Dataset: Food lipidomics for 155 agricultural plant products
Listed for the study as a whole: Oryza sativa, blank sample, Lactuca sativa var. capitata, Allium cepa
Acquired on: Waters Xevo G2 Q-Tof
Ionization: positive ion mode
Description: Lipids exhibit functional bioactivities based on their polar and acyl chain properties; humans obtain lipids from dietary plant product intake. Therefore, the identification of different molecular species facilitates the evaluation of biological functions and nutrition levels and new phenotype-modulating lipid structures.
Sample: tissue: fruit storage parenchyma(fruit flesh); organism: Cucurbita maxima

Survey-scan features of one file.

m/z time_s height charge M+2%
219.171 664 2.4e2 - -
149.022 664 7.0e2 - -
534.417 664 5.8e2 - -
171.149 664 4.1e2 - -
788.654 664 2.4e2 - -
696.465 664 2.9e2 - -
156.109 664 2.8e2 - -
198.159 664 2.7e2 - -
734.598 664 3.9e2 - -
712.472 665 4.0e2 - -
1018.869 665 4.0e2 - -
149.923 665 3.4e2 - -
987.802 665 3.2e2 - -
147.933 665 1.1e3 - -
690.497 665 6.2e2 - -
710.465 665 4.2e2 - -
990.796 665 3.8e2 - -
1062.903 665 2.9e2 - -
534.409 665 4.1e2 - -
714.506 665 2.6e2 - -
188.958 666 1.1e3 - -
1000.823 666 4.2e2 - -
279.158 666 5.0e2 - -
199.172 666 2.8e2 - -
130.051 666 2.7e2 - -
392.292 667 4.8e2 - -
756.547 667 3.1e2 - -
733.572 667 7.3e2 - -
789.651 667 6.9e2 - -
712.505 667 4.1e2 - -
279.163 667 3.6e2 - -
712.488 667 4.7e2 - -
691.509 667 3.9e2 - -
149.024 668 9.8e2 - -
1048.896 668 3.3e2 - -
714.486 668 3.3e2 - -
695.450 668 3.1e2 - -
241.208 668 2.6e2 - -
711.473 668 3.9e2 - -
413.267 668 3.4e2 - -
